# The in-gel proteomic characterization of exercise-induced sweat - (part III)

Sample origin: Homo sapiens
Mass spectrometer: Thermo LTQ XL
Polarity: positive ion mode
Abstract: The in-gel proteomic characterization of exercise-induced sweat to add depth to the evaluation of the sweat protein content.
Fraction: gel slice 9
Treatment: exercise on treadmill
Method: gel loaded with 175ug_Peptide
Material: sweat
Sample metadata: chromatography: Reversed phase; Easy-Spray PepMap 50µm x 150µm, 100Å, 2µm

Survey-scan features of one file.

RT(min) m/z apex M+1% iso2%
8.26 596.824 5.2e2 - -
8.26 682.896 4.2e2 - -
8.26 708.822 4.1e2 - -
8.33 435.907 3.5e3 - -
8.33 405.831 3.1e3 - -
8.33 442.847 1.4e3 - -
8.33 402.982 7.9e2 - -
8.33 575.782 6.8e2 - -
8.33 384.851 6.6e2 - -
8.33 749.782 6.6e2 - -
8.33 504.849 6.2e2 - -
8.33 585.797 5.8e2 - -
8.33 360.865 5.5e2 - -
8.33 587.779 5.4e2 - -
8.40 671.764 1.5e3 - -
8.40 388.872 1.4e3 - -
8.40 563.789 9.4e2 - -
8.40 825.745 8.6e2 - -
8.40 865.799 8.0e2 - -
8.40 383.850 6.1e2 - -
8.40 718.778 5.4e2 - -
8.40 492.133 4.8e2 - -
8.40 482.821 4.2e2 - -
8.40 852.788 4.1e2 - -
8.47 436.871 1.8e3 - -
8.47 608.751 1.5e3 - -
8.47 408.872 1.2e3 - -
8.47 470.829 1.1e3 - -
8.47 394.302 1.0e3 - -
8.47 387.864 9.3e2 - -
8.47 565.768 8.6e2 - -
8.47 578.822 7.8e2 - -
8.47 594.795 7.3e2 - -
8.47 441.864 7.1e2 - -
8.47 593.787 6.9e2 - -
8.47 832.763 6.8e2 - -
8.47 365.106 6.7e2 - -
8.47 392.847 6.7e2 - -
8.47 372.839 6.4e2 - -
8.47 841.718 6.0e2 - -
8.47 666.833 4.8e2 - -
8.47 504.791 4.6e2 - -
8.47 395.921 3.9e2 - -
8.58 413.926 2.8e3 - -
8.58 705.742 1.3e3 - -
8.58 702.804 1.2e3 - -
8.58 401.985 9.9e2 - -
8.58 411.788 8.7e2 - -
8.58 448.864 7.8e2 - -
8.58 399.006 7.1e2 - -
8.58 708.794 7.0e2 - -
8.58 393.890 5.8e2 - -
8.58 441.298 4.9e2 - -
8.58 715.774 4.8e2 - -
8.69 445.824 9.2e2 - -
8.69 591.870 4.3e2 - -
8.78 711.823 5.8e2 - -
8.78 566.848 5.5e2 - -
8.78 677.781 4.6e2 - -
8.78 500.873 3.9e2 - -
8.94 551.859 9.0e2 - -
8.94 495.807 8.2e2 - -
8.94 555.859 6.5e2 - -
8.94 476.003 6.2e2 - -
8.94 387.825 4.9e2 - -
9.10 373.884 1.6e3 - -
9.10 565.865 1.1e3 - -
9.24 613.872 4.7e2 - -
9.24 639.816 4.0e2 - -
9.37 464.872 2.6e3 - -
9.37 411.946 2.4e3 - -
9.37 707.794 1.1e3 - -
9.37 666.810 5.8e2 - -
9.37 622.788 3.9e2 - -
9.53 529.833 9.2e2 - -
9.53 456.847 8.8e2 - -
9.53 827.811 5.8e2 - -
9.53 415.865 5.7e2 - -
9.53 612.888 5.0e2 - -
9.53 615.788 4.9e2 - -
9.53 493.890 4.8e2 - -
9.53 558.875 4.1e2 - -
9.69 779.723 6.2e2 - -
9.69 759.764 5.3e2 - -
9.69 807.741 4.7e2 - -
9.69 602.831 4.6e2 - -
9.69 486.846 4.5e2 - -
9.69 614.780 3.6e2 - -
9.85 578.836 1.2e3 - -
9.85 473.843 6.0e2 - -
9.85 917.741 4.8e2 - -
9.99 584.791 1.2e3 - -
9.99 429.951 9.3e2 - -
9.99 762.763 6.3e2 - -
9.99 563.075 5.7e2 - -
9.99 389.859 5.6e2 - -
9.99 551.840 5.2e2 - -
9.99 979.742 5.2e2 - -
9.99 484.830 5.1e2 - -
9.99 1140.679 4.5e2 - -
10.15 782.778 1.2e3 - -
10.15 380.884 8.2e2 - -
10.31 750.764 1.1e3 - -
10.31 394.864 9.6e2 - -
10.31 475.379 9.5e2 - -
10.31 399.006 7.4e2 - -
10.31 678.809 5.9e2 - -
10.31 852.789 4.5e2 - -
10.31 459.917 4.5e2 - -
10.47 399.875 3.1e3 - -
10.47 594.808 1.3e3 - -
10.47 802.785 9.0e2 - -
10.47 621.805 6.3e2 - -
10.47 639.817 5.5e2 - -
10.47 384.896 5.4e2 - -
10.47 732.821 4.9e2 - -
10.47 525.939 4.5e2 - -
10.63 487.823 3.3e3 - -
10.63 619.822 2.9e3 - -
10.63 602.795 2.3e3 - -
10.63 649.788 2.2e3 - -
10.63 611.835 1.1e3 - -
10.63 620.806 9.6e2 - -
10.63 492.862 8.7e2 - -
10.63 366.885 7.8e2 - -
10.63 570.882 6.5e2 - -
10.79 434.906 5.7e3 - -
10.79 433.850 1.4e3 - -
10.79 513.813 1.0e3 - -
10.79 452.863 1.0e3 - -
10.79 724.823 9.6e2 61 -
10.79 514.844 8.6e2 - -
10.79 647.793 7.4e2 - -
10.79 397.880 4.8e2 - -
10.93 738.770 6.0e3 - -
10.93 457.872 5.4e3 - -
10.93 375.880 1.6e3 - -
10.93 412.872 9.5e2 - -
10.93 635.837 9.5e2 - -
10.93 767.790 9.0e2 - -
10.93 611.811 8.5e2 - -
10.93 702.824 6.3e2 - -
10.93 732.753 5.5e2 - -
11.08 507.820 2.5e3 - -
11.08 587.830 2.4e3 - -
11.08 530.836 1.9e3 - -
11.08 368.875 1.2e3 - -
11.08 533.854 1.2e3 - -
11.08 582.875 1.1e3 - -
11.08 530.894 8.4e2 - -
11.08 543.944 8.2e2 - -
11.08 779.746 6.4e2 - -
11.08 479.812 4.6e2 - -
11.24 448.877 7.0e3 - -
11.24 416.902 5.5e3 - -
11.24 506.836 3.0e3 - -
11.24 711.771 2.0e3 - -
11.24 472.904 2.0e3 - -
11.24 636.796 1.3e3 - -
11.24 457.896 1.3e3 - -
11.24 765.752 9.4e2 - -
11.24 623.792 9.3e2 - -
11.24 585.798 6.8e2 - -
11.40 493.870 1.3e3 - -
11.40 575.795 1.3e3 - -
11.56 625.785 6.5e3 - -
11.56 723.805 5.2e3 - -
11.56 569.825 4.2e3 - -
11.56 606.772 3.5e3 - -
11.56 555.836 2.3e3 - -
11.56 603.804 1.3e3 - -
11.71 761.759 5.8e3 - -
11.71 627.822 5.1e3 - -
11.71 615.829 4.3e3 - -
11.71 665.808 4.2e3 - -
11.71 376.887 2.7e3 - -
11.71 595.862 2.6e3 - -
11.71 595.828 2.0e3 - -
11.71 389.872 1.8e3 - -
11.85 709.816 7.2e3 - -
11.85 570.828 5.4e3 - -
11.85 669.784 3.6e3 - -
11.85 403.851 3.6e3 - -
11.85 441.923 3.3e3 - -
11.85 555.916 2.7e3 - -
11.85 421.861 2.6e3 - -
11.85 589.854 2.1e3 - -
11.85 807.800 2.1e3 - -
11.85 605.841 2.1e3 - -
11.85 671.825 2.0e3 - -
11.85 742.747 1.9e3 - -
11.85 937.759 1.7e3 - -
12.00 454.901 8.0e3 - -
12.00 859.780 7.3e3 - -
12.00 442.907 6.6e3 - -
12.00 587.854 5.4e3 - -
12.15 881.762 8.7e3 - -
12.15 801.782 8.2e3 - -
12.15 833.825 7.8e3 - -
12.15 578.844 7.7e3 - -
12.15 602.845 7.7e3 - -
12.15 689.829 5.3e3 - -
12.15 362.853 4.6e3 - -
12.15 875.744 4.6e3 - -
12.15 891.715 4.5e3 - -
12.15 617.809 4.1e3 - -
12.15 614.840 3.9e3 - -
12.15 717.806 2.6e3 - -
12.30 674.852 7.5e3 - -
12.30 828.837 7.4e3 - -
12.30 870.820 5.7e3 - -
12.30 850.833 5.3e3 - -
12.30 796.851 5.3e3 - -
12.30 693.806 5.1e3 - -
12.30 517.845 4.6e3 - -
12.30 858.751 4.5e3 - -
12.45 722.850 8.8e3 - -
12.45 988.784 7.3e3 - -
12.45 619.806 6.6e3 - -
12.45 852.772 6.2e3 - -
12.45 714.799 6.1e3 - -
12.45 816.836 6.1e3 - -
12.45 488.872 5.9e3 - -
12.45 405.953 5.6e3 - -
12.45 571.881 5.2e3 - -
12.45 1068.803 4.7e3 - -
12.45 781.764 4.6e3 - -
12.45 840.775 4.0e3 - -
12.45 494.848 3.8e3 - -
12.45 580.840 3.4e3 - -
12.45 847.795 3.0e3 - -
12.58 575.847 8.0e3 - -
12.58 886.761 7.9e3 - -
12.58 827.807 7.7e3 - -
12.58 838.798 7.0e3 - -
12.58 604.841 6.8e3 - -
12.58 614.810 6.3e3 - -
12.58 1107.714 6.0e3 - -
12.58 963.784 6.0e3 - -
12.58 1027.691 5.3e3 - -
12.58 989.757 5.2e3 - -
12.58 972.774 5.2e3 - -
12.58 1095.717 5.0e3 - -
12.58 664.853 4.3e3 - -
12.58 843.831 4.1e3 - -
12.61 724.813 9.1e3 - -
12.61 468.911 8.0e3 - -
12.61 484.852 7.8e3 - -
12.61 854.810 7.7e3 - -
12.61 956.761 7.3e3 - -
12.61 800.827 7.1e3 - -
12.61 974.773 7.0e3 - -
12.61 506.895 6.7e3 - -
12.61 839.785 6.6e3 - -
12.61 1147.694 6.2e3 - -
12.61 1214.678 6.1e3 - -
12.61 845.791 5.2e3 - -
12.61 668.831 5.1e3 - -
12.61 933.772 5.1e3 - -
12.61 838.780 4.7e3 - -
12.61 421.003 4.5e3 - -
12.61 680.859 4.5e3 - -
12.61 552.937 4.4e3 - -
12.61 1140.733 4.2e3 - -
12.61 922.761 4.1e3 - -
12.61 716.797 3.9e3 - -
12.61 881.720 3.7e3 - -
12.61 1017.733 3.5e3 - -
12.64 600.864 9.0e3 - -
12.64 985.823 8.8e3 - -
12.64 1120.744 7.9e3 - -
12.64 703.807 7.1e3 - -
12.64 1056.694 6.6e3 - -
12.64 972.735 6.2e3 - -
12.64 832.761 6.1e3 - -
12.64 841.778 5.6e3 - -
12.64 944.775 4.7e3 - -
12.67 816.844 8.7e3 - -
12.67 823.764 8.2e3 - -
12.67 1292.690 8.0e3 - -
12.67 1370.706 7.9e3 - -
12.67 793.818 7.6e3 - -
12.67 1080.752 7.5e3 - -
12.67 1063.731 7.3e3 - -
12.67 927.755 7.1e3 - -
12.67 661.822 6.5e3 - -
12.67 360.914 5.7e3 - -
12.67 588.856 5.6e3 - -
12.67 570.866 5.4e3 - -
12.67 896.758 4.9e3 - -
12.67 705.801 4.8e3 - -
12.70 1041.741 8.3e3 - -
12.70 556.887 8.0e3 - -
12.70 1364.689 7.8e3 - -
12.70 1500.666 6.8e3 - -
12.70 1380.657 6.7e3 - -
12.70 980.791 5.6e3 - -
12.70 862.826 5.1e3 - -
12.70 963.724 4.8e3 - -
12.70 464.889 4.6e3 - -
12.85 660.875 8.7e3 - -
12.85 830.781 8.2e3 - -
12.85 698.829 8.0e3 - -
12.85 791.780 7.6e3 - -
12.85 797.797 7.5e3 - -
12.85 1082.777 7.1e3 - -
12.85 1270.690 7.1e3 - -
12.85 594.925 6.5e3 - -
12.85 726.827 5.7e3 - -
12.85 568.870 5.5e3 - -
12.85 582.860 5.4e3 - -
12.85 725.867 5.3e3 - -
12.85 828.786 5.1e3 - -
12.85 624.847 5.0e3 - -
12.85 861.766 5.0e3 - -
12.85 820.834 4.9e3 - -
12.85 582.802 4.1e3 - -
12.85 494.849 3.9e3 - -
12.86 713.874 8.0e3 - -
12.86 470.886 6.4e3 - -
12.86 572.846 5.6e3 - -
12.86 948.799 5.3e3 - -
12.86 680.842 4.5e3 - -
12.86 496.866 4.4e3 - -
12.86 701.886 3.3e3 - -
12.97 974.814 8.4e3 - -
12.97 586.875 8.0e3 - -
12.97 578.843 7.1e3 - -
12.97 466.871 6.9e3 - -
12.97 966.756 6.8e3 - -
12.97 542.810 6.7e3 - -
12.97 486.877 5.1e3 - -
12.97 846.792 5.0e3 - -
12.97 724.831 4.6e3 - -
12.97 856.785 3.9e3 - -
13.07 833.765 8.2e3 - -
13.07 852.809 8.0e3 - -
13.07 842.817 7.7e3 - -
13.07 692.863 7.6e3 - -
13.07 1177.714 7.6e3 - -
13.07 998.738 7.0e3 - -
13.07 862.760 5.7e3 - -
13.07 979.754 5.6e3 - -
13.12 567.833 7.4e3 - -
13.12 859.804 7.4e3 - -
13.12 750.784 6.8e3 - -
13.12 822.719 6.3e3 - -
13.12 812.820 6.0e3 - -
13.12 906.751 5.9e3 - -
13.12 810.824 5.8e3 - -
13.12 864.767 4.7e3 - -
13.20 540.813 8.5e3 - -
13.20 525.847 6.4e3 - -
13.20 1189.749 5.2e3 - -
13.20 726.851 5.2e3 - -
13.32 1026.755 8.2e3 - -
13.32 515.891 7.8e3 - -
13.32 1164.674 7.0e3 - -
13.32 1130.703 5.7e3 - -
13.32 405.952 4.3e3 - -
13.38 756.801 8.2e3 - -
13.38 360.028 7.2e3 - -
13.38 700.823 7.2e3 - -
13.38 833.825 6.6e3 - -
13.38 718.835 6.5e3 - -
13.38 1053.773 6.3e3 - -
13.38 410.913 5.0e3 - -
13.38 994.703 3.9e3 - -
13.41 846.754 7.3e3 - -
13.41 696.786 7.1e3 - -
13.41 1170.691 6.9e3 - -
13.41 506.895 5.6e3 - -
13.41 1004.757 5.6e3 - -
13.41 1140.734 4.8e3 - -
13.48 614.810 7.6e3 - -
13.48 1147.696 7.6e3 - -
13.48 362.853 6.1e3 - -
13.48 500.824 4.3e3 - -
13.54 897.734 7.9e3 - -
13.54 852.770 5.5e3 - -
13.54 749.763 5.0e3 - -
13.57 578.882 8.8e3 - -
13.57 839.784 5.4e3 - -
13.57 705.801 4.3e3 - -
13.65 907.688 7.4e3 - -
13.65 709.815 5.0e3 - -
13.65 1179.640 4.2e3 - -
13.65 655.805 4.2e3 - -
13.70 515.891 8.1e3 - -
13.70 1286.671 5.7e3 - -
13.70 452.880 4.9e3 - -
13.72 1033.709 7.2e3 - -
13.72 586.875 6.8e3 - -
13.72 854.772 6.1e3 - -
13.72 651.866 6.1e3 - -
13.72 371.101 6.1e3 - -
13.72 570.826 5.9e3 - -
13.72 1063.731 4.4e3 - -
13.72 1080.753 3.7e3 - -
13.75 959.739 5.9e3 - -
